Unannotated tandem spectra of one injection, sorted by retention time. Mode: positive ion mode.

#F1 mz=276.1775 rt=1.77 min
No. | mass | Relative
1 | 147.063 | 7
2 | 161.078 | 9
3 | 162.088 | 100
4 | 163.091 | 12
5 | 173.083 | 7
6 | 176.104 | 32
7 | 177.110 | 9
8 | 188.102 | 13
9 | 219.112 | 18
10 | 220.115 | 5
11 | 233.129 | 7
12 | 234.952 | 10

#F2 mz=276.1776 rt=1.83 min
No. | mass | Relative
1 | 147.065 | 11
2 | 160.074 | 3
3 | 161.080 | 13
4 | 162.088 | 100
5 | 163.093 | 11
6 | 173.081 | 6
7 | 176.105 | 34
8 | 177.107 | 4
9 | 188.105 | 17
10 | 219.112 | 14
11 | 233.129 | 7

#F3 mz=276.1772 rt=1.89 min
No. | mass | Relative
1 | 147.065 | 15
2 | 161.079 | 7
3 | 162.089 | 100
4 | 163.091 | 8
5 | 176.104 | 30
6 | 177.107 | 7
7 | 188.107 | 14
8 | 219.109 | 16
9 | 233.126 | 5
10 | 234.950 | 5

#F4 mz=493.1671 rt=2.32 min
No. | mass | Relative
1 | 279.062 | 21
2 | 297.070 | 100
3 | 298.081 | 12
4 | 475.149 | 8

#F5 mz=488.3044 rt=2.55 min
No. | mass | Relative
1 | 337.255 | 22
2 | 377.067 | 19
3 | 395.093 | 100
4 | 412.287 | 23
5 | 413.267 | 75
6 | 414.268 | 18
7 | 470.282 | 48
8 | 471.288 | 25

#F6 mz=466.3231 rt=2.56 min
No. | mass | Relative
1 | 209.134 | 13
2 | 211.148 | 7
3 | 213.160 | 7
4 | 227.152 | 13
5 | 241.168 | 10
6 | 255.173 | 8
7 | 295.224 | 6
8 | 304.188 | 6
9 | 309.251 | 7
10 | 319.241 | 34
11 | 320.245 | 18
12 | 337.254 | 67
13 | 338.254 | 23
14 | 395.089 | 7
15 | 412.285 | 100
16 | 413.287 | 30
17 | 414.290 | 8
18 | 430.292 | 6

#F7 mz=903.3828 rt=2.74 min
No. | mass | Relative
1 | 297.125 | 27
2 | 298.124 | 4
3 | 299.138 | 3
4 | 583.254 | 100
5 | 584.258 | 32
6 | 585.264 | 4

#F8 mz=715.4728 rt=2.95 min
No. | mass | Relative
1 | 204.084 | 10
2 | 221.112 | 8
3 | 223.070 | 8
4 | 240.098 | 18
5 | 256.263 | 33
6 | 314.138 | 51
7 | 315.130 | 21
8 | 331.162 | 100
9 | 332.152 | 21
10 | 333.153 | 8
11 | 337.161 | 14
12 | 349.177 | 49
13 | 350.180 | 8
14 | 367.172 | 9
15 | 367.297 | 35
16 | 368.298 | 10
17 | 495.356 | 7
18 | 713.369 | 8

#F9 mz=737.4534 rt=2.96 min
No. | mass | Relative
1 | 207.093 | 2
2 | 269.112 | 3
3 | 371.152 | 5
4 | 437.189 | 5
5 | 489.337 | 6
6 | 490.343 | 3
7 | 510.327 | 2
8 | 535.343 | 2
9 | 618.394 | 2
10 | 663.402 | 2
11 | 720.417 | 2
12 | 721.411 | 2
13 | 734.440 | 5
14 | 734.937 | 6
15 | 735.439 | 3
16 | 735.942 | 2
17 | 737.442 | 100

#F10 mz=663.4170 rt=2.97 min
No. | mass | Relative
1 | 283.155 | 3
2 | 389.280 | 6
3 | 407.292 | 7
4 | 437.202 | 4
5 | 489.341 | 9
6 | 490.340 | 7
7 | 517.339 | 3
8 | 518.326 | 4
9 | 535.343 | 18
10 | 536.347 | 9
11 | 618.385 | 12
12 | 619.385 | 7
13 | 646.383 | 3
14 | 660.405 | 3
15 | 663.407 | 100

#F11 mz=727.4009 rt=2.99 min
No. | mass | Relative
1 | 207.094 | 44
2 | 337.167 | 100
3 | 338.162 | 61
4 | 369.188 | 61
5 | 381.190 | 48
6 | 413.214 | 86
7 | 437.195 | 86
8 | 438.206 | 35
9 | 493.315 | 40
10 | 564.339 | 31
11 | 635.378 | 48
12 | 679.378 | 34
13 | 695.357 | 49

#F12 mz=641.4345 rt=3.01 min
No. | mass | Relative
1 | 212.101 | 4
2 | 240.098 | 15
3 | 241.083 | 19
4 | 256.264 | 64
5 | 257.127 | 100
6 | 257.266 | 12
7 | 258.113 | 67
8 | 259.112 | 9
9 | 275.136 | 40
10 | 276.138 | 7
11 | 322.277 | 9
12 | 339.301 | 4
13 | 352.115 | 4
14 | 367.297 | 50
15 | 368.300 | 10
16 | 369.142 | 9
17 | 370.141 | 4
18 | 437.194 | 8

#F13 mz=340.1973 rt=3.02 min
No. | mass | Relative
1 | 196.040 | 5
2 | 207.136 | 5
3 | 214.049 | 5
4 | 239.158 | 5
5 | 244.151 | 8
6 | 252.070 | 5
7 | 253.158 | 100
8 | 254.160 | 11
9 | 262.163 | 42
10 | 263.161 | 5
11 | 267.076 | 8
12 | 267.156 | 17
13 | 276.159 | 5
14 | 285.090 | 5
15 | 309.166 | 11
16 | 317.681 | 12
17 | 318.182 | 8
18 | 326.115 | 6

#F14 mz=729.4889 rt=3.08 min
No. | mass | Relative
1 | 204.088 | 7
2 | 221.110 | 10
3 | 223.070 | 8
4 | 240.098 | 15
5 | 257.126 | 9
6 | 270.279 | 38
7 | 271.285 | 6
8 | 297.109 | 7
9 | 314.138 | 71
10 | 315.126 | 19
11 | 331.162 | 100
12 | 332.154 | 28
13 | 336.289 | 4
14 | 349.174 | 39
15 | 350.175 | 9
16 | 381.311 | 40
17 | 382.317 | 12
18 | 727.381 | 10

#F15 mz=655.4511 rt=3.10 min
No. | mass | Relative
1 | 240.096 | 20
2 | 241.084 | 23
3 | 255.097 | 8
4 | 256.264 | 7
5 | 257.126 | 100
6 | 258.112 | 60
7 | 259.113 | 14
8 | 270.281 | 51
9 | 271.140 | 17
10 | 271.283 | 12
11 | 272.134 | 8
12 | 275.136 | 51
13 | 289.152 | 8
14 | 335.139 | 12
15 | 336.149 | 6
16 | 369.147 | 7
17 | 381.309 | 51
18 | 382.317 | 13

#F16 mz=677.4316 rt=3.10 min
No. | mass | Relative
1 | 311.136 | 12
2 | 403.293 | 38
3 | 404.299 | 14
4 | 421.297 | 32
5 | 422.163 | 12
6 | 489.347 | 15
7 | 503.356 | 61
8 | 504.354 | 35
9 | 531.353 | 19
10 | 549.362 | 100
11 | 550.361 | 25
12 | 632.401 | 51
13 | 633.393 | 15
14 | 660.404 | 11
15 | 661.393 | 20
16 | 674.918 | 14
17 | 675.414 | 12

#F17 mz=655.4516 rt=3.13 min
No. | mass | Relative
1 | 147.072 | 4
2 | 223.071 | 5
3 | 240.097 | 15
4 | 241.083 | 32
5 | 257.126 | 100
6 | 258.112 | 63
7 | 259.114 | 8
8 | 270.280 | 55
9 | 271.282 | 10
10 | 275.136 | 34
11 | 276.137 | 6
12 | 335.142 | 9
13 | 336.289 | 4
14 | 352.114 | 5
15 | 353.318 | 6
16 | 369.137 | 9
17 | 381.311 | 36
18 | 382.316 | 10

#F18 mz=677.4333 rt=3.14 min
No. | mass | Relative
1 | 335.136 | 11
2 | 343.102 | 19
3 | 357.125 | 19
4 | 403.291 | 42
5 | 421.305 | 36
6 | 422.307 | 21
7 | 503.357 | 90
8 | 504.351 | 37
9 | 531.355 | 27
10 | 532.340 | 15
11 | 549.362 | 100
12 | 550.368 | 28
13 | 632.397 | 33
14 | 633.409 | 14
15 | 660.394 | 15

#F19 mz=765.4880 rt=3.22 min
No. | mass | Relative
1 | 238.069 | 4
2 | 365.149 | 3
3 | 371.155 | 5
4 | 563.381 | 5
5 | 646.411 | 3
6 | 748.459 | 3
7 | 762.478 | 5
8 | 765.479 | 100

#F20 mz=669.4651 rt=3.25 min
No. | mass | Relative
1 | 212.101 | 8
2 | 240.098 | 22
3 | 241.083 | 29
4 | 242.085 | 5
5 | 257.127 | 100
6 | 258.112 | 72
7 | 259.116 | 11
8 | 275.135 | 46
9 | 276.136 | 10
10 | 284.296 | 56
11 | 285.297 | 11
12 | 335.135 | 10
13 | 350.310 | 4
14 | 385.181 | 5
15 | 395.330 | 42
16 | 396.331 | 6

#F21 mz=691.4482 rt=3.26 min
No. | mass | Relative
1 | 417.309 | 72
2 | 418.307 | 31
3 | 435.323 | 69
4 | 517.371 | 78
5 | 518.365 | 49
6 | 519.367 | 28
7 | 545.367 | 35
8 | 563.380 | 100
9 | 564.382 | 51
10 | 646.413 | 52
11 | 647.423 | 20
12 | 674.408 | 56
13 | 688.931 | 20

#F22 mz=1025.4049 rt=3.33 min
No. | mass | Relative
1 | 357.121 | 100
2 | 358.124 | 17
3 | 375.135 | 12
4 | 376.129 | 3

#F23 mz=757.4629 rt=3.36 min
No. | mass | Relative
1 | 221.055 | 4
2 | 321.145 | 12
3 | 357.118 | 6
4 | 361.231 | 8
5 | 421.233 | 100
6 | 422.238 | 29
7 | 423.237 | 6
8 | 757.452 | 14

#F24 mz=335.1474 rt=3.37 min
No. | mass | Relative
1 | 148.071 | 3
2 | 187.085 | 100
3 | 188.086 | 13
4 | 227.080 | 4
5 | 242.070 | 6
6 | 249.104 | 3
7 | 277.099 | 7
8 | 289.094 | 7
9 | 290.096 | 3
10 | 291.115 | 6
11 | 292.121 | 8
12 | 302.095 | 3
13 | 305.093 | 6
14 | 307.145 | 25
15 | 308.147 | 3
16 | 319.108 | 17
17 | 320.116 | 82
18 | 321.120 | 18

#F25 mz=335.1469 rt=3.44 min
No. | mass | Relative
1 | 148.073 | 5
2 | 187.084 | 68
3 | 188.087 | 10
4 | 242.069 | 11
5 | 243.075 | 6
6 | 277.102 | 10
7 | 278.117 | 6
8 | 289.101 | 8
9 | 291.109 | 8
10 | 305.092 | 6
11 | 307.148 | 19
12 | 319.107 | 22
13 | 320.116 | 100
14 | 321.121 | 29

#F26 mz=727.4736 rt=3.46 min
No. | mass | Relative
1 | 287.151 | 27
2 | 311.161 | 25
3 | 327.209 | 35
4 | 463.261 | 27
5 | 641.354 | 100
6 | 642.360 | 32
7 | 725.439 | 27

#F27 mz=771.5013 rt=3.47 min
No. | mass | Relative
1 | 437.200 | 100
2 | 588.414 | 83

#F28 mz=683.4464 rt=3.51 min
No. | mass | Relative
1 | 597.315 | 46
2 | 681.418 | 100
3 | 681.754 | 93

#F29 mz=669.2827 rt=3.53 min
No. | mass | Relative
1 | 187.085 | 10
2 | 307.140 | 4
3 | 320.116 | 17
4 | 335.140 | 100
5 | 336.141 | 31
6 | 493.170 | 5
7 | 637.249 | 5
8 | 651.258 | 5
9 | 666.748 | 7
10 | 667.075 | 7
11 | 667.405 | 4

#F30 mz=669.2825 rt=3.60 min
No. | mass | Relative
1 | 187.087 | 14
2 | 275.122 | 3
3 | 303.117 | 4
4 | 305.129 | 5
5 | 307.143 | 5
6 | 320.116 | 16
7 | 321.122 | 2
8 | 335.140 | 100
9 | 336.146 | 24
10 | 337.143 | 3
11 | 637.237 | 3
12 | 651.256 | 6
13 | 652.266 | 4
14 | 667.395 | 2

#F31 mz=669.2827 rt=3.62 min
No. | mass | Relative
1 | 187.085 | 12
2 | 188.087 | 3
3 | 305.125 | 3
4 | 307.149 | 4
5 | 320.118 | 18
6 | 321.116 | 3
7 | 335.140 | 100
8 | 336.142 | 22
9 | 337.150 | 3
10 | 651.257 | 3
11 | 652.271 | 3

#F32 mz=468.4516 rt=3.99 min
No. | mass | Relative
1 | 311.295 | 70
2 | 312.299 | 20
3 | 328.319 | 22
4 | 329.325 | 5
5 | 368.354 | 100
6 | 369.360 | 24
7 | 370.369 | 4
8 | 412.381 | 5
9 | 468.445 | 70

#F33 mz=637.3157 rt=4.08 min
No. | mass | Relative
1 | 337.028 | 28
2 | 338.028 | 5
3 | 393.086 | 22
4 | 394.084 | 4
5 | 469.121 | 6
6 | 470.121 | 3
7 | 525.178 | 25
8 | 526.181 | 10
9 | 527.196 | 3
10 | 581.244 | 100
11 | 582.244 | 35
12 | 583.252 | 6
13 | 633.460 | 4
14 | 634.467 | 6
15 | 637.306 | 28

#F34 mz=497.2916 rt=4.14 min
No. | mass | Relative
1 | 441.217 | 100
2 | 442.226 | 37

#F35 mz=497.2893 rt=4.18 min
No. | mass | Relative
1 | 441.218 | 100
2 | 442.216 | 24

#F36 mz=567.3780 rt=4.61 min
No. | mass | Relative
1 | 226.953 | 5
2 | 277.180 | 100
3 | 278.184 | 15
4 | 279.191 | 29
5 | 313.186 | 5
6 | 327.163 | 96
7 | 328.167 | 18
8 | 329.173 | 18
9 | 565.423 | 5

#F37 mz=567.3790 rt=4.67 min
No. | mass | Relative
1 | 277.179 | 100
2 | 278.178 | 13
3 | 279.191 | 9
4 | 313.186 | 3
5 | 327.162 | 56
6 | 328.167 | 11
7 | 329.171 | 7
8 | 565.425 | 4

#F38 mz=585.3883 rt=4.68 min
No. | mass | Relative
1 | 582.359 | 44
2 | 583.363 | 100

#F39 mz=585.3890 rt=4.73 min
No. | mass | Relative
1 | 401.202 | 3
2 | 583.363 | 100

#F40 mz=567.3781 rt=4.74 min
No. | mass | Relative
1 | 226.945 | 3
2 | 277.178 | 100
3 | 278.180 | 16
4 | 279.194 | 15
5 | 313.184 | 7
6 | 327.163 | 56
7 | 328.166 | 6
8 | 329.173 | 13
9 | 565.423 | 6

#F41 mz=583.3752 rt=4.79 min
No. | mass | Relative
1 | 277.179 | 88
2 | 343.146 | 38
3 | 401.197 | 100
4 | 415.177 | 84
5 | 416.179 | 38
6 | 581.365 | 55

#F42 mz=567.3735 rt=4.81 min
No. | mass | Relative
1 | 277.179 | 100
2 | 278.181 | 24
3 | 279.193 | 18
4 | 313.185 | 8
5 | 327.162 | 46
6 | 328.164 | 11
7 | 329.175 | 16
8 | 565.422 | 6

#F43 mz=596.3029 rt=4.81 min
No. | mass | Relative
1 | 593.345 | 5
2 | 596.294 | 100

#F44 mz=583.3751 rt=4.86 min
No. | mass | Relative
1 | 277.179 | 1
2 | 343.157 | 1
3 | 401.199 | 1
4 | 415.175 | 1
5 | 583.367 | 100

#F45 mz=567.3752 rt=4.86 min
No. | mass | Relative
1 | 226.952 | 4
2 | 277.179 | 100
3 | 278.181 | 33
4 | 279.194 | 7
5 | 313.187 | 7
6 | 327.162 | 59
7 | 328.170 | 5
8 | 329.172 | 5
9 | 565.418 | 14

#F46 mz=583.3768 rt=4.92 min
No. | mass | Relative
1 | 277.180 | 32
2 | 401.197 | 100
3 | 402.200 | 26
4 | 415.179 | 72

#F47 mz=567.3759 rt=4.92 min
No. | mass | Relative
1 | 277.180 | 100
2 | 278.183 | 19
3 | 279.191 | 6
4 | 313.184 | 8
5 | 327.164 | 35
6 | 328.165 | 7
7 | 329.168 | 3
8 | 385.203 | 5
9 | 567.368 | 17

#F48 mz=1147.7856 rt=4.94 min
No. | mass | Relative
1 | 583.367 | 100
2 | 584.368 | 34
3 | 585.371 | 18
4 | 586.375 | 5

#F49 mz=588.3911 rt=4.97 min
No. | mass | Relative
1 | 401.196 | 19
2 | 402.207 | 4
3 | 403.194 | 3
4 | 554.378 | 3
5 | 583.365 | 4
6 | 584.366 | 16
7 | 585.377 | 100
8 | 586.380 | 43
9 | 588.390 | 4

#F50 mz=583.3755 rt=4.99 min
No. | mass | Relative
1 | 329.171 | 7
2 | 401.195 | 100
3 | 402.195 | 20
4 | 415.173 | 11

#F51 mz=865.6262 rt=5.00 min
No. | mass | Relative
1 | 393.300 | 45
2 | 394.302 | 9
3 | 495.302 | 100
4 | 496.304 | 27
5 | 497.309 | 5

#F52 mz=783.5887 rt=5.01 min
No. | mass | Relative
1 | 301.144 | 3
2 | 393.301 | 100
3 | 394.301 | 22
4 | 395.310 | 3
5 | 413.267 | 62
6 | 414.271 | 12

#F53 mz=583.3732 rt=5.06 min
No. | mass | Relative
1 | 183.174 | 1
2 | 343.166 | 1
3 | 401.198 | 36
4 | 402.201 | 8
5 | 403.203 | 3
6 | 415.174 | 1
7 | 537.317 | 1
8 | 581.347 | 1
9 | 583.366 | 100

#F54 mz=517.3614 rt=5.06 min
No. | mass | Relative
1 | 515.335 | 100

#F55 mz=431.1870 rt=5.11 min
No. | mass | Relative
1 | 374.115 | 4
2 | 399.117 | 5
3 | 401.138 | 11
4 | 402.134 | 3
5 | 415.149 | 100
6 | 416.153 | 47
7 | 417.157 | 15
8 | 418.143 | 3
9 | 429.323 | 3

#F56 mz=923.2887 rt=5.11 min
No. | mass | Relative
1 | 415.156 | 5
2 | 431.176 | 13
3 | 445.328 | 17
4 | 446.343 | 5
5 | 511.110 | 100
6 | 512.117 | 26
7 | 513.110 | 53
8 | 514.114 | 10
9 | 521.108 | 15
10 | 522.106 | 6
11 | 523.107 | 5
12 | 529.125 | 9
13 | 531.115 | 6
14 | 585.384 | 6
15 | 677.974 | 7
16 | 789.986 | 5

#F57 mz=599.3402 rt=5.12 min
No. | mass | Relative
1 | 598.390 | 4
2 | 599.328 | 100

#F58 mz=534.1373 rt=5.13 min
No. | mass | Relative
1 | 387.121 | 7
2 | 415.153 | 52
3 | 416.150 | 14
4 | 511.111 | 100
5 | 512.115 | 41
6 | 513.108 | 47
7 | 514.114 | 10
8 | 521.109 | 8
9 | 523.109 | 9
10 | 529.128 | 13
11 | 531.122 | 5
12 | 532.373 | 5
13 | 534.130 | 8

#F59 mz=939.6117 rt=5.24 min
No. | mass | Relative
1 | 937.584 | 100

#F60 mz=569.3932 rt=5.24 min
No. | mass | Relative
1 | 226.951 | 80
2 | 277.180 | 81
3 | 279.192 | 28
4 | 313.185 | 31
5 | 329.181 | 37
6 | 539.379 | 46
7 | 567.365 | 100

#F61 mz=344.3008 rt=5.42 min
No. | mass | Relative
1 | 314.247 | 29
2 | 328.265 | 96
3 | 329.271 | 100
4 | 330.272 | 18

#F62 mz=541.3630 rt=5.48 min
No. | mass | Relative
1 | 497.285 | 6
2 | 498.281 | 4
3 | 539.409 | 5
4 | 541.356 | 100

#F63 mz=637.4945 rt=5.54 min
No. | mass | Relative
1 | 226.952 | 22
2 | 263.198 | 6
3 | 313.183 | 84
4 | 314.186 | 14
5 | 315.173 | 6
6 | 397.274 | 100
7 | 398.283 | 24
8 | 399.271 | 10
9 | 567.379 | 11

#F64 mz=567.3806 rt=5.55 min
No. | mass | Relative
1 | 226.952 | 100
2 | 329.175 | 52

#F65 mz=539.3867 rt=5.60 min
No. | mass | Relative
1 | 249.179 | 4
2 | 263.197 | 6
3 | 299.167 | 97
4 | 300.170 | 18
5 | 301.161 | 5
6 | 313.183 | 100
7 | 314.182 | 22
8 | 315.180 | 4
9 | 537.380 | 2

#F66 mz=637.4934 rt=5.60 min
No. | mass | Relative
1 | 158.961 | 12
2 | 226.948 | 28
3 | 263.205 | 9
4 | 313.183 | 100
5 | 314.185 | 19
6 | 347.292 | 10
7 | 397.274 | 93
8 | 398.276 | 23
9 | 399.272 | 10
10 | 567.370 | 13

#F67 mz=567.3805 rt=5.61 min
No. | mass | Relative
1 | 226.952 | 100
2 | 329.175 | 55
3 | 565.417 | 25

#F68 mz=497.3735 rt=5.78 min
No. | mass | Relative
1 | 226.954 | 100

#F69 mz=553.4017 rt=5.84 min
No. | mass | Relative
1 | 263.199 | 5
2 | 313.184 | 100
3 | 314.186 | 13
4 | 315.180 | 4

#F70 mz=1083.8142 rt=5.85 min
No. | mass | Relative
1 | 263.200 | 4
2 | 313.185 | 100
3 | 314.187 | 12
4 | 315.181 | 3
5 | 553.386 | 100
6 | 554.398 | 60
7 | 555.394 | 22
8 | 556.393 | 3

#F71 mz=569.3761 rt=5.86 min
No. | mass | Relative
1 | 401.195 | 100

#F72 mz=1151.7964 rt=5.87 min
No. | mass | Relative
1 | 313.183 | 21
2 | 314.184 | 4
3 | 553.390 | 100
4 | 554.393 | 32
5 | 555.392 | 9

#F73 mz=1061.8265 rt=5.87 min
No. | mass | Relative
1 | 273.189 | 13
2 | 291.201 | 10
3 | 345.212 | 30
4 | 346.213 | 5
5 | 531.409 | 100
6 | 532.412 | 30
7 | 533.409 | 8

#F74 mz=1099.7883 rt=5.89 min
No. | mass | Relative
1 | 263.200 | 2
2 | 313.184 | 45
3 | 314.185 | 5
4 | 553.393 | 100
5 | 554.396 | 35
6 | 555.393 | 11
7 | 569.383 | 6

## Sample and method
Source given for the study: Marine Actinomycetes
Mass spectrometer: micrOTOF-Q II
Preparation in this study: Small-scale cultures extracted with ethyl acetate/methanol; analysed by LC-MS on a micrOTOF-Q II.
Medium: ISP2
Extract: ethyl acetate/methanol
Material: culture extract
Data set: 1000Actinomycetes-EthylAcetate
MassIVE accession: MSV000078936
